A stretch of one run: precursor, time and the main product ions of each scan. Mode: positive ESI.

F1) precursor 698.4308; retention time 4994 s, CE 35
680.839,97%
663.615,64%
662.642,29%
613.487,24%
577.206,19%
565.968,51%
553.435,46%
401.308,32%
357.158,100%
318.114,18%

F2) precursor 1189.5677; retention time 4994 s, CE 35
1170.534,33%
1154.356,54%
1117.824,30%
1105.208,41%
1061.064,100%
1055.875,56%
1012.833,45%
835.458,27%
578.223,72%
371.042,32%

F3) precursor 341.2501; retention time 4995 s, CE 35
323.252,100%
305.203,2%
299.345,1%
247.261,3%
231.210,1%
175.118,2%
161.052,1%
146.950,2%
135.008,1%
108.993,1%

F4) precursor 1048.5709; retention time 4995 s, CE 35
1030.928,23%
1030.260,41%
1020.791,100%
935.682,18%
872.764,17%
804.492,37%
803.465,29%
776.904,15%
749.582,14%
660.682,17%

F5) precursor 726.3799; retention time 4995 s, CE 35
708.483,26%
707.519,22%
662.258,11%
652.472,18%
594.412,23%
577.098,100%
559.392,29%
532.118,12%
339.366,10%
335.367,29%

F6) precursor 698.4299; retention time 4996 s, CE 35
689.693,100%
681.565,43%
680.541,86%
675.648,29%
641.863,34%
611.882,37%
518.873,34%
501.502,29%
478.411,28%
370.394,33%

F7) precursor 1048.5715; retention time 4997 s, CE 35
1027.488,54%
1013.608,57%
985.363,89%
935.425,79%
855.189,100%
846.737,54%
804.542,62%
803.672,50%
625.593,78%
466.484,60%

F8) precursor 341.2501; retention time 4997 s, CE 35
323.249,100%
295.287,2%
247.086,4%
245.171,1%
231.079,3%
227.191,2%
188.872,1%
160.981,2%
147.123,1%
135.109,2%

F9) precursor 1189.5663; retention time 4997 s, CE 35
1101.847,29%
1059.048,27%
952.819,100%

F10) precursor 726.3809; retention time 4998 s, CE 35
708.390,22%
707.494,22%
678.774,7%
603.945,5%
595.141,9%
577.126,100%
559.226,33%
555.295,6%
533.247,6%
335.304,16%

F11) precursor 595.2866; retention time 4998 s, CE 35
577.183,100%
559.363,13%
503.229,4%
471.381,3%
454.729,3%
445.305,3%
383.383,3%
335.219,57%
316.774,3%
261.142,3%

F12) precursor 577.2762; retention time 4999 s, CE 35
559.349,100%
415.472,15%
335.311,70%
317.030,10%

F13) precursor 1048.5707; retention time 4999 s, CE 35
1030.476,100%
1020.960,56%
1018.720,68%
905.925,44%
803.520,34%
708.431,56%
701.180,57%
669.023,43%
543.415,26%
401.994,43%

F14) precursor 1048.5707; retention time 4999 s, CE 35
1000.416,32%
963.059,29%
934.643,34%
902.578,57%
863.823,40%
827.667,100%
815.527,27%
766.202,58%
654.834,43%
646.297,47%

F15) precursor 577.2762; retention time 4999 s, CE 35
561.376,77%
560.311,92%
416.344,21%
337.331,32%
336.292,100%
335.234,47%
318.191,17%
262.231,22%
261.282,9%
244.207,14%

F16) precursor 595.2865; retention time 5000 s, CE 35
585.023,3%
584.062,4%
577.171,100%
559.315,21%
550.323,4%
536.412,3%
445.258,3%
335.361,55%
317.311,4%
243.102,3%

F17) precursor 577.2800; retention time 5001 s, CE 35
559.292,89%
423.300,4%
415.365,14%
335.286,100%
317.199,19%
299.293,3%
291.343,2%
261.267,8%
243.204,13%
187.100,1%

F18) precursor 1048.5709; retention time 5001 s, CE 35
1035.886,52%
1031.534,60%
1030.630,81%
1004.799,46%
914.689,38%
885.477,100%
807.786,52%
749.301,39%
695.589,49%
531.732,44%

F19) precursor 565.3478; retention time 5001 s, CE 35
556.648,2%
547.549,4%
546.925,6%
521.806,1%
450.077,1%
384.285,100%
366.245,3%
356.176,10%
254.142,4%
182.024,2%

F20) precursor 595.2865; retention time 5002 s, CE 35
585.682,4%
577.824,5%
577.191,100%
559.342,38%
528.604,5%
520.697,4%
503.417,4%
463.343,4%
433.361,3%
317.240,6%

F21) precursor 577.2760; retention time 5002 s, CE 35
560.180,5%
559.314,100%
422.943,2%
415.332,16%
343.198,2%
335.379,91%
317.220,19%
299.279,2%
261.289,5%
243.141,8%

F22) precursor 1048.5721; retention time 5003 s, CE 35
1030.825,51%
1021.032,100%
1013.767,31%
949.864,58%
930.850,23%
917.175,19%
893.592,46%
830.706,39%
726.370,26%
454.359,28%

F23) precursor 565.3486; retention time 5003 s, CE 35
547.457,2%
546.626,4%
384.268,100%
366.404,2%
356.190,7%
338.918,2%

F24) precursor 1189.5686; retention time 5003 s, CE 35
1170.986,100%
1100.489,66%
1058.661,38%
923.889,98%
529.720,53%

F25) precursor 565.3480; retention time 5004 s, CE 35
548.359,3%
547.424,4%
546.790,2%
384.254,100%
382.341,2%
366.430,2%
356.252,8%
283.239,2%
254.308,4%
237.024,2%

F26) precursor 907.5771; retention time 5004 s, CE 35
574.491,3%
511.346,30%
454.288,100%
313.378,14%

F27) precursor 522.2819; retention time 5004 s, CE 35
513.454,2%
505.226,3%
504.239,20%
474.113,2%
416.954,2%
373.206,1%
337.302,100%
318.332,2%
213.229,1%
186.081,1%

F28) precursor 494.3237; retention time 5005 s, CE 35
478.032,1%
477.406,90%
476.403,100%
409.747,2%
401.205,1%
251.924,2%
251.139,2%
211.072,1%
185.086,3%
183.962,35%

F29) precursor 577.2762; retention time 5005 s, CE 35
569.687,16%
561.350,100%
560.314,59%
542.512,14%
488.755,14%
415.127,16%
377.322,16%
337.352,79%
336.404,38%
334.112,20%

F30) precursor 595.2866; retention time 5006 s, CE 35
578.082,36%
558.908,51%
530.463,44%
522.206,19%
521.237,61%
508.384,24%
465.312,45%
376.445,100%
261.116,13%

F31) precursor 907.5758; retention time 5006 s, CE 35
889.739,5%
889.134,7%
846.545,8%
762.418,3%
721.219,3%
720.272,3%
703.258,4%
659.740,6%
454.220,100%
407.247,4%

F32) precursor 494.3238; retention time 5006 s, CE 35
486.540,1%
477.428,100%
476.419,33%
451.459,1%
447.826,2%
412.743,1%
364.137,1%
185.104,4%
184.102,22%

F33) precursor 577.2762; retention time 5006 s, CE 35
561.509,42%
560.663,100%
536.670,20%
457.480,18%
415.887,58%
343.758,23%
337.401,75%
336.119,63%
335.252,20%
262.255,36%

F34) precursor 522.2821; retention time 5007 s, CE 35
505.249,3%
504.419,21%
449.265,1%
434.764,2%
403.104,3%
350.380,5%
337.359,100%
266.732,1%
241.945,2%
240.112,2%

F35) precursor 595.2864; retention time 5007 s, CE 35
578.481,100%
577.432,62%
560.354,40%
503.556,23%
367.755,8%
339.271,8%
335.363,28%
270.190,10%
244.198,24%
236.879,11%

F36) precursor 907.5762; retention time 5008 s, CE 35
889.644,14%
887.496,5%
758.403,5%
731.651,5%
708.932,4%
545.026,2%
454.073,100%
313.370,32%

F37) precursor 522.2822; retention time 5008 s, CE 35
513.376,2%
504.223,28%
503.244,4%
473.164,3%
466.413,2%
405.100,3%
337.359,100%
330.895,2%
312.346,3%
311.304,2%

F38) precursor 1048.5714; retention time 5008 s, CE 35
1033.248,58%
962.678,100%
960.460,56%
945.582,85%
909.710,60%
849.445,89%
810.447,89%
630.706,52%
573.211,81%
441.249,50%

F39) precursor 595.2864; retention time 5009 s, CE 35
586.508,25%
578.385,85%
577.308,100%
560.553,12%
535.308,11%
498.247,10%
413.440,11%
336.354,33%
335.408,68%
262.165,13%

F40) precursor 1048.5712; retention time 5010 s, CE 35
1013.808,50%
989.704,57%
972.749,33%
962.566,83%
936.482,31%
818.663,29%
734.704,28%
725.936,79%
510.158,61%
494.469,100%

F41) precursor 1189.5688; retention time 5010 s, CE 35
1164.152,50%
1099.388,44%
894.016,21%
526.929,100%
523.850,12%

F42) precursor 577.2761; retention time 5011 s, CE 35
560.294,35%
559.266,77%
423.349,4%
415.258,27%
336.263,28%
335.282,100%
318.332,6%
317.198,21%
261.241,14%
243.206,12%

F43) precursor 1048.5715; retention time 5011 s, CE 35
1031.950,100%
1023.443,64%
997.589,54%
987.068,62%
986.348,19%
949.513,15%
787.329,49%
672.449,13%
603.077,36%
313.142,17%

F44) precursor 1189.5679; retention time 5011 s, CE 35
1171.384,43%
1170.508,51%
1153.821,41%
963.763,71%
931.224,86%
903.675,41%
789.620,43%
749.911,45%
627.460,100%
345.384,44%

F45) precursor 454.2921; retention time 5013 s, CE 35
436.273,7%
313.279,100%

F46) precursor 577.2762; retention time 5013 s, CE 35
560.247,59%
559.209,77%
415.303,19%
336.366,61%
335.294,100%
318.365,14%
317.298,24%
262.296,6%
261.194,12%
243.200,10%

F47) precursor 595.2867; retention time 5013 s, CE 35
579.269,100%
561.474,26%
542.670,40%
498.825,23%
479.166,39%
460.009,58%
455.541,31%
435.497,41%
421.018,24%
409.378,28%

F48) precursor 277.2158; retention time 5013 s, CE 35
259.246,92%
241.248,63%
235.222,60%
231.211,30%
221.118,31%
195.067,30%
163.027,42%
149.139,100%
135.038,97%
120.998,34%

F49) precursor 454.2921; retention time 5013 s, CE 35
438.278,8%
437.229,9%
420.464,1%
315.351,66%
314.307,100%
313.331,38%
244.062,3%

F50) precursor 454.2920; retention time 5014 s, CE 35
436.236,7%
313.274,100%

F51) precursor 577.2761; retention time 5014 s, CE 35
560.256,51%
559.248,70%
423.334,8%
415.264,20%
336.279,40%
335.287,100%
318.212,12%
317.198,30%
261.198,17%
243.297,15%

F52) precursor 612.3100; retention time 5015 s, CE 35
602.987,41%
596.689,24%
596.071,31%
595.178,100%
577.550,62%
573.766,30%
568.421,69%
533.187,54%
438.488,24%
434.520,56%

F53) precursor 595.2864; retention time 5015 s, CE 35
587.501,43%
583.430,49%
579.477,100%
578.686,50%
553.044,22%
551.487,16%
531.006,47%
493.390,72%
451.502,30%
336.381,55%

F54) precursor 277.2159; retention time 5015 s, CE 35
259.253,67%
235.138,35%
221.181,26%
207.156,22%
195.160,27%
163.186,31%
149.126,100%
147.121,24%
135.091,75%
121.002,32%

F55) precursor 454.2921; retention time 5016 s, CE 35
436.214,8%
313.317,100%

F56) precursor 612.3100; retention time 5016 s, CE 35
603.870,45%
595.323,100%
594.415,63%
593.457,88%
568.357,43%
545.068,26%
529.042,28%
491.483,35%
449.875,26%
242.908,31%

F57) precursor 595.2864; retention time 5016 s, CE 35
588.065,100%
578.297,74%
520.205,28%
516.113,18%
505.562,90%
502.729,36%
494.548,32%
425.955,42%
385.075,17%
345.125,51%

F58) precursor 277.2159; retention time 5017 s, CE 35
259.251,100%
241.248,61%
235.241,51%
231.202,36%
221.242,33%
195.095,37%
162.991,63%
149.024,71%
134.974,83%
120.983,36%

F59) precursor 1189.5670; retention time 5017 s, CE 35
1172.054,27%
1171.238,8%
1154.056,41%
1136.036,22%
1120.554,46%
1103.802,100%
1040.251,14%
1027.527,55%
828.539,30%
751.607,30%

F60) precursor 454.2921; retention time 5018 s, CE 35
437.223,9%
436.255,5%
314.395,100%
313.333,83%

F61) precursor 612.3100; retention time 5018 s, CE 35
594.307,100%
593.487,56%
577.679,36%
576.632,39%
567.958,48%
558.766,50%
531.430,54%
481.388,64%
480.346,33%
279.269,34%

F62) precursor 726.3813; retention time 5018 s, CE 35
708.588,8%
707.159,6%
672.290,5%
652.535,13%
650.954,12%
595.195,8%
577.148,100%
561.129,7%
559.336,12%
335.133,19%

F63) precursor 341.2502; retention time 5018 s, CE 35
323.312,100%
247.273,6%
245.127,7%
231.134,2%
217.137,2%
203.175,6%
197.172,2%
156.955,3%
149.068,4%
120.845,2%

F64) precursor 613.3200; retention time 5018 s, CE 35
604.193,22%
596.448,57%
595.540,35%
594.831,100%
577.427,22%
569.322,14%
564.105,11%
545.148,27%
483.650,16%
266.206,11%

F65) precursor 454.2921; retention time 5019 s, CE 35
437.165,3%
436.259,9%
314.377,45%
313.305,100%

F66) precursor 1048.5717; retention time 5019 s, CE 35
1013.413,49%
955.565,41%
935.899,47%
931.676,88%
804.602,78%
802.313,39%
696.133,40%
659.507,99%
632.644,100%
527.433,50%

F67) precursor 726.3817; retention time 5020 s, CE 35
717.559,16%
682.440,38%
657.641,42%
595.170,37%
591.779,30%
577.520,12%
576.875,97%
559.164,16%
452.538,19%
378.234,100%

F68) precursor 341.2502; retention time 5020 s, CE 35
322.758,100%
305.369,47%
299.274,35%
247.277,83%
245.014,32%
223.181,30%
217.132,33%
203.086,34%
161.029,32%
134.881,41%

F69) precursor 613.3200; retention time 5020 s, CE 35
604.360,100%
596.468,59%
595.069,83%
594.017,46%
569.262,35%
547.783,32%
542.600,30%
496.167,45%
405.295,31%
397.414,45%

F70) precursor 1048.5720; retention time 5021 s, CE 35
1031.984,45%
1030.607,42%
1029.634,40%
934.929,51%
802.335,41%
770.002,60%
708.578,100%
705.332,41%
660.655,70%
547.383,64%

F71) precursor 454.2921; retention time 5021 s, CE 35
437.271,5%
436.242,9%
314.326,54%
313.311,100%

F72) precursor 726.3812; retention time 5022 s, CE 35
717.062,14%
652.513,18%
577.152,100%
559.161,13%
554.608,11%
477.306,17%
337.177,10%
335.307,36%
283.354,13%
261.267,11%

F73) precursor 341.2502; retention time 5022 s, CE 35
323.384,100%
313.341,2%
305.188,2%
259.066,1%
247.271,4%
245.204,3%
217.201,2%
203.075,2%
163.133,3%
149.041,2%

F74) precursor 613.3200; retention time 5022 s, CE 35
605.048,45%
604.315,27%
601.606,17%
595.738,40%
595.073,100%
518.023,13%
478.432,16%
453.227,18%
402.739,24%
397.424,32%

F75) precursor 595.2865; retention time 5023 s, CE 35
586.872,4%
585.383,2%
579.047,4%
577.130,100%
559.370,26%
521.045,4%
471.934,2%
350.015,3%
335.252,44%
260.996,4%

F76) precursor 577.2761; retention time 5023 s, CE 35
570.775,1%
559.275,100%
423.372,4%
415.257,18%
335.370,88%
317.302,21%
299.161,2%
261.248,8%
243.219,13%

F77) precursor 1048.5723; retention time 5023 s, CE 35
1030.583,55%
994.428,27%
976.140,27%
934.871,23%
857.027,42%
820.746,26%
804.380,24%
708.239,100%
635.494,25%
595.303,42%

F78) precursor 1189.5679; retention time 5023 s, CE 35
1171.909,61%
1143.889,37%
1128.902,70%
1114.820,28%
1058.586,75%
1057.824,100%
986.649,48%
947.590,48%
381.406,35%

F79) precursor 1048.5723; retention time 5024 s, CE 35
1030.858,100%
1007.479,60%
959.346,40%
936.855,66%
905.748,69%
778.527,54%
730.795,37%
708.542,41%
596.193,84%
572.443,63%

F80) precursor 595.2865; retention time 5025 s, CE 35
585.836,6%
577.327,100%
576.459,19%
559.223,34%
479.279,4%
460.884,5%
353.304,6%
335.372,49%
279.292,5%
243.090,4%

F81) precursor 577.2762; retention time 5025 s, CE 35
559.295,100%
423.200,2%
415.324,19%
353.407,1%
335.344,100%
317.308,15%
316.664,1%
299.266,2%
261.237,9%
243.295,11%

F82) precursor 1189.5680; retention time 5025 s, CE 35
1126.600,85%
1117.686,100%
944.442,18%
617.518,33%

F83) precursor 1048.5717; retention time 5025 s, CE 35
1031.189,100%
1030.322,47%
1021.526,36%
1009.538,56%
848.794,54%
831.533,36%
822.773,66%
803.754,85%
685.582,35%
497.685,39%

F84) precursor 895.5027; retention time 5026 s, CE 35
877.767,27%
876.774,100%
868.172,21%
860.108,28%
772.674,19%
760.568,19%
709.641,17%
568.684,25%
560.902,18%
514.228,22%

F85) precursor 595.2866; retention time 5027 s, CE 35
577.280,100%
576.662,22%
559.439,6%
558.757,4%
503.412,6%
424.862,3%
423.416,3%
335.276,54%
317.116,4%
261.304,3%

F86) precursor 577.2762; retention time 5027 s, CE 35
559.247,100%
423.365,4%
415.290,13%
353.437,1%
335.334,91%
317.292,18%
291.364,2%
279.186,1%
261.157,11%
243.190,8%

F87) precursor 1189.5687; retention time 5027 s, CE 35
1170.049,45%
1167.781,100%
1101.871,61%
1075.391,79%
1058.790,39%
1050.766,37%
1027.619,37%
895.777,58%
528.268,49%
319.938,62%

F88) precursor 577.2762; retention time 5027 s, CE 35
561.303,99%
559.221,18%
463.450,12%
423.357,12%
337.372,21%
336.332,100%
318.336,11%
317.127,16%
299.237,12%
243.143,10%

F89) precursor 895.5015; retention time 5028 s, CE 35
877.779,95%
877.130,64%
876.459,66%
873.032,90%
859.834,77%
851.723,70%
723.702,46%
715.441,99%
683.484,100%
478.412,50%

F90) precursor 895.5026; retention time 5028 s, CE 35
876.911,85%
842.377,54%
824.543,50%
778.367,59%
771.583,51%
722.744,52%
719.322,100%
711.098,46%
689.368,40%
652.154,40%

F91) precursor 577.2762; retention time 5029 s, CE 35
561.439,93%
560.257,100%
416.323,18%
415.356,14%
337.402,41%
336.329,74%
335.401,56%
319.306,12%
318.281,22%
243.258,17%

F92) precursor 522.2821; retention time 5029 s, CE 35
504.549,5%
503.903,8%
494.436,5%
486.533,2%
431.311,2%
337.930,1%
337.302,100%

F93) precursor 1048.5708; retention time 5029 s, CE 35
1014.579,36%
781.561,100%
610.171,70%

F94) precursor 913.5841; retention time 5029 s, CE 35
895.994,69%
895.236,59%
878.886,36%
848.171,26%
831.749,27%
725.327,36%
679.484,24%
667.407,100%
572.481,42%
550.518,22%

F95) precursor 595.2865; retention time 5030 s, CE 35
583.593,10%
578.163,100%
577.266,41%
560.211,21%
552.019,11%
524.413,25%
519.689,12%
508.476,9%
461.978,8%
433.191,9%

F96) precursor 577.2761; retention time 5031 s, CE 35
570.038,14%
561.290,65%
560.286,81%
529.747,23%
517.107,31%
416.206,47%
337.320,33%
336.190,100%
335.231,24%
300.285,19%

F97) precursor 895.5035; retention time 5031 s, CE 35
809.884,35%
808.615,27%
768.354,22%
764.903,23%
694.131,30%
638.322,26%
629.322,100%
606.672,29%
374.058,24%
331.852,23%

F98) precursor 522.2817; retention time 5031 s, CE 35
504.261,21%
486.456,6%
450.347,3%
443.673,2%
435.467,2%
427.461,3%
421.317,4%
337.393,100%
327.148,3%
260.188,2%

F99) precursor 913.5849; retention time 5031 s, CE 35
899.988,82%
896.610,33%
895.433,100%
894.739,48%
883.343,100%
852.064,32%
754.189,70%
667.389,28%
646.443,31%
339.094,27%

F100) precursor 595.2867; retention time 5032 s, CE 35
578.451,61%
577.686,78%
576.703,32%
560.256,76%
546.917,32%
531.064,33%
529.929,34%
367.313,34%
336.336,100%
335.371,63%

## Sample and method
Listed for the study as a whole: food metagenome, blank sample
Acquired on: LTQ-FT (Thermo Fisher Scientific)
Sample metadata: organism: food metagenome; food: Natto
Study: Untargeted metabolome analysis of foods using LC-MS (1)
